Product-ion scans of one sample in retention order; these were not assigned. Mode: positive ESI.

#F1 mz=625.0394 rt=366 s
strong (>30%): 622.0286
medium (5-30%): 623.0317 540.0060
weak (<5%): 477.9883

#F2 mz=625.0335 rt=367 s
strong (>30%): 622.0286
medium (5-30%): 623.0314 540.0060
weak (<5%): 477.9889

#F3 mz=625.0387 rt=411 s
strong (>30%): 622.0287
medium (5-30%): 623.0320 540.0055
weak (<5%): 477.9886

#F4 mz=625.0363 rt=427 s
strong (>30%): 622.0290
medium (5-30%): 623.0317 540.0058
weak (<5%): 477.9903

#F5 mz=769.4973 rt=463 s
strong (>30%): 195.0019 625.5172 184.0728
medium (5-30%): 597.4833 769.4967 626.5298 95.0863 575.5058 339.2896 599.5035 627.5232 121.0987 576.5054 767.5264

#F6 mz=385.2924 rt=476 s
strong (>30%): 385.2939
medium (5-30%): 324.3255 297.2793

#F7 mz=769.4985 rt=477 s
strong (>30%): 195.0024 625.5181 184.0733
medium (5-30%): 769.4940 626.5181 164.0104 339.2911 575.5052 627.5199 767.4797 599.5023 576.5040 600.5024 337.2731 597.4857 203.1835 767.5493 766.5369 95.0882
weak (<5%): 121.1011 513.2559 196.0025 123.1166 137.0925

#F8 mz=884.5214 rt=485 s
strong (>30%): 283.0187
medium (5-30%): 601.5151 286.9924 284.0251 623.4982 184.0731 611.5460 602.5239 624.5012
weak (<5%): 880.5017 881.5136 335.1585 577.5208

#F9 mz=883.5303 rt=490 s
strong (>30%): 283.0196 286.9908 883.5295 880.5012
medium (5-30%): 881.5256 601.5234 623.4988 602.5226 879.4957 287.9919 284.0164 611.5353 184.0741 146.9832 304.9969 624.5124

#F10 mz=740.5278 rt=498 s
strong (>30%): 603.5352 184.0737 573.4882
medium (5-30%): 599.5049 604.5397 600.4969 313.2711 149.1341 601.5119 337.2703 123.1180 83.0857
weak (<5%): 185.0760

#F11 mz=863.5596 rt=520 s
strong (>30%): 601.5192 603.5325 602.5239
medium (5-30%): 604.5350 806.5691 561.5263 747.4919 807.5805 146.9819 623.4977 605.5434 283.0173 263.2385 279.2686 624.5074 184.0709 109.1021 781.5620 81.0706 780.5496 86.0992 284.0171 748.5022 285.0246 341.3130
weak (<5%): 188.0939 135.1160 337.2703

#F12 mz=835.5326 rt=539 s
strong (>30%): 575.5032 576.5074 184.0730
medium (5-30%): 577.5125 146.9828 263.2395 239.2342
weak (<5%): 780.5499 721.4760

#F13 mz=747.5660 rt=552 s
strong (>30%): 184.0732 603.5312 361.2731
medium (5-30%): 387.2885 573.4858 604.5364 575.5016 703.4684 164.0080 390.2757 120.9670 605.4915 364.2597 602.5195 279.2669 704.4709 574.4930 609.5232 95.0858 388.2969 362.2752 576.5042 185.0760
weak (<5%): 203.1799 133.1005 135.1164 121.1020 463.2211

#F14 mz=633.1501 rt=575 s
strong (>30%): 633.1497
medium (5-30%): 357.0668 223.0626
weak (<5%): 355.0709 358.0717 281.0522 285.0069 283.0487 361.0259 301.0634 356.0710 287.0100 266.9964 224.0648 268.9978 631.4644 225.0505 373.0935 299.0775 207.0321 372.1044 432.0849 343.0188 282.0528 226.0454 209.0301 360.0298 359.0579

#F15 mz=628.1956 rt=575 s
strong (>30%): 355.0693 223.0640 356.0730 299.0620 285.0095
medium (5-30%): 266.9968 281.0518 371.1020 357.0698 149.0458 225.0426 207.0309 359.0233 341.0180 625.0349 297.0832 429.0887 224.0663 73.0468 342.0182 301.0652 282.0526 167.0556 372.0996 373.0973 300.0610 268.9799 360.0308

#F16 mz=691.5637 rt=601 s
strong (>30%): 691.5628 463.3560 339.2899
medium (5-30%): 464.3615 184.0732 350.2457 551.5023
weak (<5%): 311.2574 465.3609 573.4880 595.4789 111.1178 575.5037 378.2799 253.2725 340.2962 325.2743 547.5052 351.2507 97.1015 247.2458 265.2509 312.2679 121.1016 597.4693 689.4803 313.2790

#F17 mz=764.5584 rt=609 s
strong (>30%): 627.5347 184.0733 341.3054
medium (5-30%): 628.5381 203.1794 342.3087
weak (<5%): 387.2892 330.2783 185.0766

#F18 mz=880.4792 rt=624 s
strong (>30%): 305.9810 880.4747
medium (5-30%): 306.9826 303.9846 104.1068
weak (<5%): 283.0185 605.5504 878.4812

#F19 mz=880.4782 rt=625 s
strong (>30%): 305.9797 880.4801
medium (5-30%): 306.9806 283.0177 605.5474
weak (<5%): 104.1067 307.9777

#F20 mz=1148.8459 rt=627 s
strong (>30%): 184.0730 780.5535 758.5702
medium (5-30%): 781.5558 721.4786 759.5724 597.4882 146.9817 782.5572 722.4799 575.5065 760.5771 185.0766
weak (<5%): 723.4822 756.5512 598.4935

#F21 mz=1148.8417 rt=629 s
strong (>30%): 184.0738 780.5513 758.5710
medium (5-30%): 781.5538 759.5740 721.4772 146.9819 597.4867 782.5612 722.4831 598.4861 760.5798
weak (<5%): 756.5507 185.0759

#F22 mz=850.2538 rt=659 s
strong (>30%): 355.0701 356.0706 371.1029
medium (5-30%): 429.0894 299.0625 359.0287 281.0508 223.0626 341.0174 357.0669 372.1024 285.0081 445.1171 297.0824 360.0297 373.0953 430.0910 300.0647 282.0506 225.0442 266.9997 431.0886 224.0633
weak (<5%): 415.0347 342.0192 361.0261

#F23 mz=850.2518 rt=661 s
strong (>30%): 355.0712
medium (5-30%): 356.0724 371.1014 429.0884 359.0268 357.0682 299.0617 223.0624 285.0107 281.0503 341.0197 267.0006 372.1043 360.0294 430.0913 445.1194 282.0531 431.0872 373.0955 297.0820 300.0628 225.0454 342.0174 149.0446 207.0299 361.0294 358.0667
weak (<5%): 301.0628

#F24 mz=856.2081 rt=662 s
strong (>30%): 856.2089 357.0680 356.0685 355.0691 184.0745 301.0651
medium (5-30%): 429.0847 358.0688 361.0231 223.0664 372.1042 283.0176 359.0653 287.0055 431.0885 300.0648 343.0196 374.0914 73.0479 371.1034 796.5161 373.1008 297.0765 360.0312 281.0522 268.9933 305.9836 283.0486

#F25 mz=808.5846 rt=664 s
strong (>30%): 184.0732
medium (5-30%): 623.5016 806.5668 146.9822 808.5850 185.0778 748.4990 747.4959
weak (<5%): 601.5178

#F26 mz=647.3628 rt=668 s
strong (>30%): 647.3643
medium (5-30%): 645.5442 184.0750

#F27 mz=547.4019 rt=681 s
strong (>30%): 305.1383 193.0128 184.0738
medium (5-30%): 306.1413 298.3477 545.4027 323.1499 545.4515 547.4077 324.1538
weak (<5%): 494.0006 181.0843

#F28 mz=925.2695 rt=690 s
strong (>30%): 355.0704 356.0706 371.0999
medium (5-30%): 429.0886 359.0290 357.0691 341.0214 281.0489 223.0646 299.0611 285.0115 445.1205 430.0912 372.1040 431.0848 266.9985 358.0698 373.1020 342.0218 149.0454 297.0811 360.0249 300.0627
weak (<5%): 415.0341 301.0577 207.0296

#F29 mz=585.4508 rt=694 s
strong (>30%): 585.4472
medium (5-30%): 117.9595 529.3900 558.0185 197.0768 583.3160 137.0583
weak (<5%): 181.0827 235.1363 475.9909

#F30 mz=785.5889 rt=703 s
strong (>30%): 184.0728
medium (5-30%): 146.9811 782.5628 187.0356 783.5807 599.4979 723.4912 729.4821 785.5836 185.0771
weak (<5%): 730.4824

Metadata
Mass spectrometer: maXis
Run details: a blank or control run
Method: C18 RP-UPLC, Bruker maXis Impact QTOF
Extract: ethanol
Material: food
Study: ONR - Human Diet - QTOF
